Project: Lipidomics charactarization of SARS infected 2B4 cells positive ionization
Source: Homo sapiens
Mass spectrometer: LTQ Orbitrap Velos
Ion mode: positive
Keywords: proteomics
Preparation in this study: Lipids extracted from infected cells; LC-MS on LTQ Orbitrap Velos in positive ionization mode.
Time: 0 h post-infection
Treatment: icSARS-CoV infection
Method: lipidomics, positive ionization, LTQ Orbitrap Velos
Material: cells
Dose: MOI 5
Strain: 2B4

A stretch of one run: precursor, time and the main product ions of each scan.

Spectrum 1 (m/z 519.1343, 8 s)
Ion m/z: 107.9662,123.9385,133.9815,158.9627,164.9203,264.8402,358.6526,364.8654,412.2224,429.7861,442.4033,463.0882,490.1054,491.0806
Rel. Int.: 100,10,19,39,23,14,10,20,10,10,10,12,12,32

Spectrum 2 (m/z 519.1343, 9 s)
Ion m/z: 280.9548,382.8253,404.7719,422.8477,433.8466,434.8777,455.8718,475.0320,477.9285,500.9401,501.9146,503.0815,507.3867,519.1407
Rel. Int.: 29,38,28,29,54,27,37,26,36,100,62,57,47,57

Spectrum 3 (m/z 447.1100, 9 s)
Ion m/z: 107.9662,149.0229,149.0442,151.0410,158.9629,164.9199,174.9378,261.0720,326.9825,341.0116,343.0135,359.0280,360.0276,361.0241
Rel. Int.: 11,11,26,15,11,15,8,24,10,11,54,21,16,100

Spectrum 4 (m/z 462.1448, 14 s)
Ion m/z: 327.2932,345.3387,355.3329,399.0768,401.4709,404.0589,416.9665,418.1896,420.9231,426.0911,427.0456,429.1902,444.1267,445.0948
Rel. Int.: 2,3,3,2,2,2,3,3,5,3,3,2,20,100

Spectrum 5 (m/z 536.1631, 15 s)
Ion m/z: 149.0441,167.0546,221.0831,223.0626,225.0419,239.0936,281.0497,299.0602,326.9631,341.0165,344.9745,359.0265,415.0339,520.9163
Rel. Int.: 57,17,11,8,7,6,67,100,5,7,35,13,12,6

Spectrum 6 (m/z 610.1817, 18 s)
Ion m/z: 91.0569,149.0441,167.0546,221.0831,239.0936,268.9768,281.0497,285.0081,299.0600,344.9742,355.0679,400.9825,415.0342,418.9926
Rel. Int.: 3,13,4,27,13,3,13,38,21,5,100,11,7,7

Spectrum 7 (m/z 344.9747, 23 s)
Ion m/z: 213.1389,233.1215,283.1899,285.1216,299.2101,301.1005,309.1364,313.0112,314.8438,317.0772,326.1785,327.1339,328.1049,328.9535
Rel. Int.: 10,5,5,5,5,6,4,6,5,7,12,100,9,11

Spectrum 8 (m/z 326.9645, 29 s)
Ion m/z: 133.0504,177.0551,221.0820,251.0192,252.1448,267.1191,269.1780,280.1855,281.1550,283.1173,299.1276,308.1596,309.1486,310.1131
Rel. Int.: 19,11,9,64,9,7,9,9,8,9,7,75,100,9

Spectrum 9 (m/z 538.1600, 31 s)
Ion m/z: 283.0525,433.2588,493.2877,494.2704,502.2518,503.2204,505.1251,519.2847,520.2961,521.1933,526.4059,527.0726,528.6084,529.4101
Rel. Int.: 7,7,6,11,9,9,26,44,99,100,15,6,24,25

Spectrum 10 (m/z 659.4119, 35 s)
Ion m/z: 561.3707,599.3235,600.4069,615.2949,616.3400,623.3246,624.4190,641.3209,642.3124,643.1080,645.7371,647.0798,650.1708,651.0362
Rel. Int.: 5,6,6,18,13,15,13,100,53,9,6,5,68,36

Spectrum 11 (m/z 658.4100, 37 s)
Ion m/z: 605.3865,614.3523,615.2803,622.3297,623.3492,639.4354,640.4220,641.4133,642.2220,645.8297,646.7385,649.0906,650.0026,658.4050
Rel. Int.: 13,15,9,12,29,10,89,100,13,36,20,23,92,32

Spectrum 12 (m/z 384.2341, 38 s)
Ion m/z: 227.0668,263.0793,324.1674,338.1851,340.1770,342.1605,348.2488,349.1334,356.1857,365.3378,366.1888,367.1578,368.1045,375.1204
Rel. Int.: 5,5,5,5,12,8,10,8,6,15,100,54,6,10

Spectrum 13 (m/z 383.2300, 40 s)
Ion m/z: 155.1023,262.9442,323.1513,325.1495,327.1146,337.3203,339.0452,340.0783,341.1393,347.1533,355.2153,365.1909,366.1246,374.8750
Rel. Int.: 6,5,11,7,6,9,8,8,8,10,10,100,25,8

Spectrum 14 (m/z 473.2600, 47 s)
Ion m/z: 375.3260,413.0198,416.3268,417.3033,429.3448,430.5073,431.1722,437.1950,441.5244,445.2589,455.2398,456.2124,463.9780,464.8582
Rel. Int.: 9,27,8,8,24,12,17,29,8,9,100,39,20,17

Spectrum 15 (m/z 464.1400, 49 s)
Ion m/z: 103.8701,123.0547,171.1419,187.2165,234.8977,303.1221,311.1819,388.8640,404.9377,421.0377,445.9969,455.6655
Rel. Int.: 24,34,28,24,23,27,23,23,100,24,47,26

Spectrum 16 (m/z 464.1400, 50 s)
Ion m/z: 351.1664,366.3268,404.1767,419.4996,420.3416,422.2163,428.3777,429.2980,439.5151,442.9554,446.2182,447.1219,454.9959,455.8289
Rel. Int.: 7,8,7,6,12,9,11,13,7,7,88,100,27,14

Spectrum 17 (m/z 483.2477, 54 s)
Ion m/z: 171.1250,227.0426,268.1733,409.3816,415.1496,421.2575,423.2960,439.3075,447.1101,448.2374,465.1269,466.1380,474.2830,483.2505
Rel. Int.: 6,19,4,4,68,5,10,6,11,5,100,36,13,22

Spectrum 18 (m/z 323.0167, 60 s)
Ion m/z: 98.9842,175.0007,251.0320,269.9767,295.0219,304.0223,305.0257,323.0165
Rel. Int.: 1,1,2,1,4,11,5,100

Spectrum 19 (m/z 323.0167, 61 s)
Ion m/z: 175.0728,177.1072,210.8240,249.1314,251.1186,253.1858,263.0725,266.9588,279.1361,288.1280,294.8665,305.0300,306.0446,314.3636
Rel. Int.: 4,5,7,4,4,7,12,6,8,11,12,100,26,4

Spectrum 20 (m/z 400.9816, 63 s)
Ion m/z: 201.0869,299.1550,300.1550,301.0965,329.0908,345.3397,357.1046,359.0094,365.1861,373.2078,382.2920,383.2298,384.1760,385.9588
Rel. Int.: 14,19,34,22,12,15,13,13,16,13,31,100,21,12

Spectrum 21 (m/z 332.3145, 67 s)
Ion m/z: 108.0555,122.0694,252.8860,254.0156,255.0791,272.1197,284.2402,288.0573,290.2433,296.2305,297.1559,314.1291,315.0743,316.1309
Rel. Int.: 13,16,8,15,10,9,29,13,32,10,15,100,52,12

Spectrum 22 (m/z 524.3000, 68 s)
Ion m/z: 339.2668,419.3276,437.3058,463.4097,480.1664,481.2859,482.1794,489.1645,506.1681,507.1317,508.0338,514.1813,515.3506,516.4059
Rel. Int.: 51,7,5,4,3,7,3,3,100,28,4,3,12,4

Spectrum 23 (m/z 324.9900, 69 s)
Ion m/z: 165.0873,211.1296,244.9291,252.0353,255.1554,269.1284,297.0078,312.9991
Rel. Int.: 99,57,41,52,69,100,76,73

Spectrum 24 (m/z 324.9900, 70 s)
Ion m/z: 205.2171,227.1465,255.0853,269.1814,279.0739,281.1755,283.0370,289.3094,290.2612,291.3260,297.1932,306.1875,307.1626,308.1248
Rel. Int.: 5,5,10,12,7,8,6,11,6,5,6,14,100,19

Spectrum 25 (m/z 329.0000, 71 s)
Ion m/z: 97.0996,174.9108,177.0286,215.1303,229.1768,250.9775,252.9486,255.1518,269.2291,273.3104,283.2155,310.1864,311.2081,312.1739
Rel. Int.: 5,15,7,13,7,56,97,6,5,4,4,10,100,6

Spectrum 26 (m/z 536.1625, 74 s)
Ion m/z: 149.0440,167.0546,221.0830,223.0622,225.0412,239.0931,281.0496,299.0601,326.9632,341.0156,344.9743,359.0265,415.0339,520.9153
Rel. Int.: 44,14,11,9,4,6,63,100,3,9,24,15,34,9

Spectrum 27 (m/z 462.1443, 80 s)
Ion m/z: 305.1503,342.2816,417.2001,418.1661,419.2191,426.9911,431.3187,434.0370,441.0136,444.2567,445.0812,453.3316,453.9828,455.4551
Rel. Int.: 2,2,3,7,2,3,3,2,2,26,100,7,3,3

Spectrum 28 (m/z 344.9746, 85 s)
Ion m/z: 120.9653,121.0698,146.1636,149.0512,226.2157,267.7784,288.2881,294.9395,295.7151,309.0637,313.2185,317.0890,327.0705,327.2323
Rel. Int.: 16,10,9,11,21,10,35,11,11,13,27,47,100,22

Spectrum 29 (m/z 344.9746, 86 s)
Ion m/z: 226.2544,233.0060,283.1976,284.1548,289.2242,298.9135,309.3681,313.2098,315.1032,317.1605,326.1110,327.1026,328.2538,329.0161
Rel. Int.: 3,6,5,3,5,4,4,5,5,4,18,100,10,12

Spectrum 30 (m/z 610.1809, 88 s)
Ion m/z: 91.0567,149.0440,167.0547,221.0829,239.0933,281.0493,285.0079,299.0597,344.9744,355.0676,400.9817,415.0344,418.9925,425.3217
Rel. Int.: 4,15,4,27,13,13,32,19,7,100,11,8,7,4

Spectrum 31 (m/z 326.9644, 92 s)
Ion m/z: 133.0743,174.9551,177.0409,221.0347,239.1509,250.9347,251.9817,267.2710,271.1456,283.0408,308.2009,309.1657,310.1449,318.3830
Rel. Int.: 4,10,4,3,4,100,3,4,3,4,4,17,5,5

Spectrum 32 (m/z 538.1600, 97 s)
Ion m/z: 149.0440,151.0402,167.0545,281.0498,282.0490,283.0466,299.0601,300.0596,301.0570,346.9713,417.0305,460.9474,521.9154,522.9129
Rel. Int.: 94,25,27,60,23,64,94,41,100,53,24,37,60,48

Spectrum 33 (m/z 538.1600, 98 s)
Ion m/z: 280.9754,282.0320,282.9850,353.2073,433.2077,494.2938,505.0582,519.4576,520.1906,521.1044,521.9493,523.0292,528.5543,529.3437
Rel. Int.: 7,4,10,2,2,1,33,5,20,100,4,2,2,2

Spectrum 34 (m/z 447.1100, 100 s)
Ion m/z: 141.1097,289.1231,341.1095,343.0808,403.2430,411.2559,416.2297,428.3011,429.1763,430.1355,431.0696,431.7890,437.7423,438.6882
Rel. Int.: 2,3,1,5,3,1,3,3,25,11,100,3,2,1

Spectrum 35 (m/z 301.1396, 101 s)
Ion m/z: 155.0354,185.0719,213.1076,240.2843,241.1639,245.1564,255.2094,256.0299,259.1717,265.1331,273.1555,283.0898,284.1070,285.1577
Rel. Int.: 8,14,9,19,25,18,14,6,16,8,24,100,40,7

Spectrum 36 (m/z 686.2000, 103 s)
Ion m/z: 341.0701,343.0753,355.1074,356.0521,357.1463,429.0658,430.0767,431.1568,642.3099,664.2371,668.2447,669.2282,674.2894,674.9464
Rel. Int.: 8,10,16,10,13,50,43,100,10,8,23,22,37,18

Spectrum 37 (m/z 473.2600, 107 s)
Ion m/z: 375.2866,391.3558,399.1948,413.1209,417.2386,429.3038,431.1479,437.4134,438.0768,445.0966,446.0904,455.2294,456.2153,460.2752
Rel. Int.: 10,8,8,41,11,24,12,10,6,7,7,100,42,7

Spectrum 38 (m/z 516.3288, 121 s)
Ion m/z: 415.2815,453.4964,454.1925,460.3821,462.9982,472.1665,473.1921,474.1357,480.9796,498.1730,499.2132,500.1224,506.9643,507.7819
Rel. Int.: 8,8,10,10,11,33,10,12,27,80,100,16,21,26

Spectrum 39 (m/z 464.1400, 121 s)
Ion m/z: 110.0828,218.2455,229.9441,261.9184,275.0762,297.3601,323.8677,404.9379,445.9977
Rel. Int.: 20,20,26,23,21,25,23,100,31

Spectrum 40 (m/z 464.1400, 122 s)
Ion m/z: 197.1494,387.1018,404.1545,405.2246,410.4198,420.2109,429.2294,435.2436,436.1453,446.1373,447.1183,447.9367,454.7892,455.7764
Rel. Int.: 8,4,8,5,4,5,7,6,4,100,95,6,7,15

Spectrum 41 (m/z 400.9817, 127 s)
Ion m/z: 201.0608,213.2026,255.1774,283.2363,299.2449,300.1720,301.3005,327.0780,329.2046,341.1222,382.3535,383.1664,384.0831,385.8538
Rel. Int.: 8,8,8,9,11,28,12,15,14,12,33,100,31,31

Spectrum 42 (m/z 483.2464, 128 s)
Ion m/z: 199.0279,227.0878,267.1895,415.2169,422.2441,423.2863,439.2076,441.2566,447.0477,465.1011,466.1617,471.9981,473.5565,474.5345
Rel. Int.: 8,12,3,62,4,5,7,5,7,100,22,5,6,11

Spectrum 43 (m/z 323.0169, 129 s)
Ion m/z: 98.9837,163.1117,175.0001,223.0380,250.0495,251.0324,252.0366,269.9792,276.8157,295.0222,296.0278,304.0223,305.0253,323.0166
Rel. Int.: 1,1,1,4,1,13,1,1,1,15,2,18,8,100

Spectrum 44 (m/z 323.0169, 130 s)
Ion m/z: 209.0865,210.9689,251.3099,267.1468,278.2707,279.1693,287.1434,288.0662,295.0788,301.3355,304.0654,305.1212,306.1059,314.1965
Rel. Int.: 9,16,9,15,12,11,18,14,12,8,13,100,42,15

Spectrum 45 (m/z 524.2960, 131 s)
Ion m/z: 184.0914,339.2234,383.3206,419.2311,437.3249,463.1835,480.2651,481.2619,487.8177,489.0825,506.1741,507.2154,508.1299,516.0864
Rel. Int.: 3,36,2,3,2,3,4,5,3,4,100,27,3,4

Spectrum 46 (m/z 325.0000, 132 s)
Ion m/z: 95.0854,98.9843,165.0868,254.9584,269.1276,271.8109,278.8125,296.0265,297.0104,309.9626,313.0020
Rel. Int.: 53,52,100,49,75,46,92,66,86,45,51

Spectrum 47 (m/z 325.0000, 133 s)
Ion m/z: 187.2201,226.0702,249.1434,255.1905,263.3323,265.2342,269.1564,271.1415,279.1390,281.0872,289.3403,306.1862,307.2401,308.2114
Rel. Int.: 6,5,7,5,5,12,23,5,7,18,8,12,100,17

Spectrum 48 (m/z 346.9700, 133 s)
Ion m/z: 108.0438,145.9322,172.1804,181.8291,254.0453,269.9754,311.0394,328.8747,329.0493
Rel. Int.: 100,3,3,2,5,5,8,4,30

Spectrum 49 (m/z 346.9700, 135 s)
Ion m/z: 108.0458,151.0444,243.1349,275.1185,285.2014,287.1733,288.1181,291.2393,303.2979,305.1429,310.1031,319.1340,329.0960,330.1169
Rel. Int.: 13,3,2,3,3,6,3,4,4,3,3,5,100,5

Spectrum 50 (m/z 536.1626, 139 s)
Ion m/z: 149.0441,167.0545,221.0832,223.0626,225.0417,239.0929,281.0496,299.0601,326.9636,341.0165,344.9745,359.0263,415.0338,520.9152
Rel. Int.: 58,17,12,7,8,5,61,100,5,6,34,12,13,15

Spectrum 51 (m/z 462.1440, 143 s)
Ion m/z: 341.3161,400.2190,404.2733,417.2139,418.1523,427.2716,430.0437,440.4947,441.4697,444.0957,445.0840,445.9299,452.6599,453.9492
Rel. Int.: 4,2,2,4,3,4,2,5,2,34,100,2,8,5

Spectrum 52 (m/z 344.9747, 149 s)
Ion m/z: 233.1117,285.0811,288.2776,301.2059,309.2558,313.3104,314.9512,317.1573,318.0770,326.1185,327.1273,328.0909,328.9979,335.9531
Rel. Int.: 2,3,3,4,3,4,4,3,3,11,100,8,12,5

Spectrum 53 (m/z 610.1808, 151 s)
Ion m/z: 91.0570,149.0441,167.0548,221.0829,225.0411,239.0934,281.0499,285.0076,299.0598,344.9736,355.0676,400.9824,415.0332,418.9933
Rel. Int.: 4,14,4,27,2,13,12,33,20,5,100,10,8,7

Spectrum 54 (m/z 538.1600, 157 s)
Ion m/z: 149.0441,281.0495,282.0497,283.0468,299.0601,300.0602,301.0574,346.9721,361.0236,417.0326,460.9484,502.0538,521.9163,522.9135
Rel. Int.: 73,53,26,66,95,44,100,28,23,64,21,27,40,21

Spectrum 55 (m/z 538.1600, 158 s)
Ion m/z: 281.0181,282.0641,282.9957,339.2469,353.3055,433.2738,494.2702,505.0915,519.2327,520.1586,521.1147,522.0822,528.3501,529.4183
Rel. Int.: 8,4,10,2,3,2,2,34,5,32,100,3,3,3

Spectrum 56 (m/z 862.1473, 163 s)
Ion m/z: 677.6821,774.6823,783.1335,806.6322,809.1082,817.5691,819.1480,827.2233,831.4543,832.6944,843.6809,844.5579,845.2085,853.3442
Rel. Int.: 11,9,12,20,18,8,8,75,8,10,12,45,100,10

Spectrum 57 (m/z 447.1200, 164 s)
Ion m/z: 141.0262,343.0695,384.3582,385.1640,401.1781,403.1311,405.2938,416.2655,425.3836,428.9928,430.1872,431.0641,432.0284,438.8610
Rel. Int.: 2,4,2,2,2,4,2,4,2,50,15,100,3,2

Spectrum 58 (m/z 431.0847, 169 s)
Ion m/z: 208.9067,311.3758,318.9074,320.8889,341.0181,342.1275,343.0198,413.0495,414.1261
Rel. Int.: 2,1,11,21,1,1,10,100,6

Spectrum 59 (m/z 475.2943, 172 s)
Ion m/z: 363.2130,377.3460,379.0002,415.2100,416.1872,418.2247,419.1911,431.2187,432.1929,453.0016,457.1889,458.2299,466.2336,466.9375
Rel. Int.: 12,3,2,7,15,3,100,6,3,4,15,7,4,2

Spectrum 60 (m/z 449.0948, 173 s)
Ion m/z: 351.3265,389.1921,393.0300,405.2772,406.1472,407.0890,413.1210,414.1716,420.8926,430.3428,431.1896,432.0693,433.0813,440.3238
Rel. Int.: 8,11,26,24,9,10,17,12,8,28,86,100,61,16

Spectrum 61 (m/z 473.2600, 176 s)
Ion m/z: 375.1706,408.7741,413.1496,416.3229,417.4014,423.2858,429.0554,430.0867,431.1544,437.2115,455.3114,456.1723,464.0032,465.0010
Rel. Int.: 17,13,53,13,34,9,34,25,48,15,100,50,33,44

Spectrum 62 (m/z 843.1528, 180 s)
Ion m/z: 411.0587,412.0429,808.1144
Rel. Int.: 75,100,31

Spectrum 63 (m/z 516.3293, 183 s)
Ion m/z: 102.1273,103.0436,161.7983,195.0934,227.1402,331.7924,380.7980
Rel. Int.: 100,5,5,5,5,5,6

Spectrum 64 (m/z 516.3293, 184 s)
Ion m/z: 455.8737,458.5536,459.2606,460.2890,472.1483,473.2903,474.2362,475.1077,481.0712,498.2447,499.2353,499.9967,506.7195,507.4484
Rel. Int.: 12,14,9,9,23,12,8,8,30,61,100,13,19,39

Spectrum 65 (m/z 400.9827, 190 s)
Ion m/z: 201.1459,299.1096,300.1619,327.1424,329.0909,341.2095,357.2516,365.4469,371.3779,382.2134,383.1847,384.2090,385.9935,391.8934
Rel. Int.: 12,19,25,11,9,12,15,11,9,11,100,18,43,8

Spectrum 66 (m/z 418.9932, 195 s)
Ion m/z: 127.1582,265.2269,275.1862,359.2746,362.2934,363.1447,374.9372,381.8219,383.3615,400.4208,401.1503,402.2266,403.0169,410.4764
Rel. Int.: 7,8,14,7,4,95,7,4,6,15,100,26,15,16

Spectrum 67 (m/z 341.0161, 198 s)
Ion m/z: 103.0947,235.0055,249.2235,267.1041,276.7034,285.1932,295.2049,297.1086,305.3813,322.1328,323.1318,324.1693,325.0535,325.9125
Rel. Int.: 5,5,6,8,7,17,11,5,10,16,100,13,18,20

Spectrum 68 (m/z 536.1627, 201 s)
Ion m/z: 149.0441,167.0546,221.0830,223.0625,225.0415,239.0936,281.0497,299.0602,326.9641,341.0160,344.9744,359.0267,415.0341,520.9156
Rel. Int.: 46,14,10,9,4,5,67,100,4,9,26,14,37,8

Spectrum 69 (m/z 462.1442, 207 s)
Ion m/z: 247.2488,376.4168,377.0968,402.1527,416.1916,417.9587,426.2520,427.1316,429.1117,443.5260,444.2097,445.1108,453.0441,453.8787
Rel. Int.: 1,1,1,2,1,4,2,3,3,2,16,100,8,3

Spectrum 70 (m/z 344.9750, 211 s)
Ion m/z: 233.1123,241.1586,243.2926,288.2037,301.2130,303.0729,309.1918,313.2546,315.0129,317.2315,326.3064,327.1925,328.1898,329.0014
Rel. Int.: 2,2,1,3,2,2,2,3,3,3,14,100,8,15

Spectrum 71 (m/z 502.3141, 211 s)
Ion m/z: 93.8605,121.0277,147.0817,182.7924,268.1081,313.7388,339.2852,361.2706,373.8547,376.4237,395.0678,409.1039,485.1204,486.9586
Rel. Int.: 32,100,28,29,29,28,39,36,36,37,69,64,91,33

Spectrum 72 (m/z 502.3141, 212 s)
Ion m/z: 281.0229,361.3535,387.0456,415.1151,416.7097,417.8527,458.3352,459.3403,466.1237,467.2546,484.2304,485.3225,493.6600,494.4706
Rel. Int.: 9,32,6,18,4,6,5,5,8,6,55,100,15,6

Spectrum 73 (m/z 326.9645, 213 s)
Ion m/z: 98.9838,153.0684,156.9472,174.9913,229.0997,233.0352,251.0454,268.9773,285.0078,286.0082,308.0602,309.0619,311.9397,326.9625
Rel. Int.: 24,2,1,2,1,4,2,2,4,1,4,1,2,100

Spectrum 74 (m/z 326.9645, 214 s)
Ion m/z: 133.0701,174.9968,177.1420,221.1591,250.9678,253.2169,267.2095,271.0156,283.1064,297.0866,308.2415,309.1902,310.0880,318.3791
Rel. Int.: 7,10,5,4,100,5,4,3,4,5,6,22,6,6

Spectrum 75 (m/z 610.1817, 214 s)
Ion m/z: 91.0570,149.0440,167.0543,221.0831,225.0417,239.0934,281.0498,285.0081,299.0600,344.9741,355.0678,400.9821,415.0343,418.9934
Rel. Int.: 3,10,4,26,2,13,13,33,19,5,100,9,8,7

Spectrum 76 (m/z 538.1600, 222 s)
Ion m/z: 149.0442,151.0412,167.0548,221.0828,281.0497,282.0497,283.0469,299.0601,300.0607,301.0573,346.9734,361.0240,417.0324,521.9160
Rel. Int.: 75,16,23,15,57,25,70,90,43,100,34,23,65,20

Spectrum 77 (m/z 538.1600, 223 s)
Ion m/z: 281.0086,282.0482,283.0002,401.8894,452.7881,453.7560,504.2566,505.1048,519.5887,520.4090,521.1439,522.0681
Rel. Int.: 8,5,11,2,1,1,1,37,3,14,100,2

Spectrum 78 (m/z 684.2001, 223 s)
Ion m/z: 91.0567,149.0443,167.0549,221.0831,225.0416,239.0937,281.0504,285.0077,299.0620,324.9860,341.0150,355.0674,359.0264,418.9968
Rel. Int.: 8,32,10,36,36,18,16,37,16,8,53,21,100,8

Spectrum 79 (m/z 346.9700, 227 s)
Ion m/z: 108.0438,247.8042,254.0447,269.9766,311.0381,317.3157,329.0496
Rel. Int.: 100,7,9,16,13,8,82

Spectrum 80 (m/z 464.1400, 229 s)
Ion m/z: 345.8782,348.1509,348.7973,378.7386,379.8725,405.2734,406.8573,420.2541,442.4830,446.0344,447.1187,455.4637,458.3307,458.9882
Rel. Int.: 5,6,4,27,6,5,6,5,7,82,100,15,5,5

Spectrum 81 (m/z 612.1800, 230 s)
Ion m/z: 149.0433,221.0827,223.0785,239.0941,281.0498,283.0466,285.0080,286.0082,287.0041,299.0607,301.0577,355.0677,356.0673,357.0649
Rel. Int.: 16,35,11,15,11,10,36,15,25,18,15,67,42,100

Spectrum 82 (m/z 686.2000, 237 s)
Ion m/z: 341.0005,341.9513,342.9980,355.0807,356.0817,357.0871,429.0592,430.0815,431.0461,447.1375,651.4131,668.1755,669.2718,680.1595
Rel. Int.: 7,5,13,11,7,18,38,29,100,3,4,7,12,4

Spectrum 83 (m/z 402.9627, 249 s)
Ion m/z: 283.2623,327.3584,343.2559,359.2596,367.1291,368.2067,373.2212,375.1934,384.2338,385.1706,386.1248,387.0113,388.0188,394.2148
Rel. Int.: 15,8,6,6,9,5,7,7,11,100,54,9,34,5

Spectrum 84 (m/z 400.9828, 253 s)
Ion m/z: 201.0533,300.2161,301.2732,323.1562,329.1171,341.1151,354.9999,365.2006,371.1623,373.2276,381.9818,383.2104,384.1750,386.0069
Rel. Int.: 9,27,12,9,10,34,11,10,56,9,10,100,24,19

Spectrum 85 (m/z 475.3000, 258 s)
Ion m/z: 363.1410,372.2527,414.6722,415.3001,416.2468,419.1852,429.1641,431.1428,445.1804,447.1637,457.1784,458.2117,459.1778,466.6520
Rel. Int.: 12,2,3,4,7,100,4,3,9,2,20,32,2,7

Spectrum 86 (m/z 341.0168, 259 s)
Ion m/z: 133.0635,147.1022,163.0462,177.0673,199.0413,221.2817,235.0628,305.1913,322.2072,323.1760,324.9981,326.0581,331.3267,332.2129
Rel. Int.: 15,7,7,12,7,7,9,6,85,77,8,12,100,14

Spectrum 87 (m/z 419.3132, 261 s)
Ion m/z: 127.1051,148.9721,275.0592,283.9176,293.1947,359.1643,363.1061,389.1253,401.1169,402.1123,403.0997,408.0262,410.1533,410.8404
Rel. Int.: 21,6,35,7,13,10,40,33,100,47,12,7,17,9

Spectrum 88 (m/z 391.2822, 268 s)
Ion m/z: 71.0880,113.0599,148.9623,166.9851,261.0120,279.0882,316.0888,345.1660,360.9765,373.1171,374.1260,375.2397,382.0718,382.9498
Rel. Int.: 10,37,72,13,31,100,3,6,3,37,15,3,9,8

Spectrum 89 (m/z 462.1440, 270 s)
Ion m/z: 355.8505,376.8017,402.2143,403.0146,404.2296,406.1999,418.1668,427.5031,429.1015,432.2917,444.1130,445.1007,453.0299,453.9725
Rel. Int.: 2,3,2,2,2,2,5,7,3,4,28,100,10,3

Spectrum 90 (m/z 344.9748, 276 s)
Ion m/z: 213.0765,288.3148,299.1495,301.0970,302.2971,310.1071,315.0177,326.1659,327.0822,328.1846,328.9729,335.0060,336.3839,339.0385
Rel. Int.: 2,2,4,5,4,2,3,11,100,59,18,2,3,2

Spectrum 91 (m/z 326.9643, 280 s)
Ion m/z: 89.0462,133.0081,174.9460,177.0389,221.0642,239.0925,250.9546,265.1161,271.1531,283.1449,308.1505,309.1344,310.1012,318.2547
Rel. Int.: 28,94,9,60,45,23,95,9,5,18,8,100,18,14
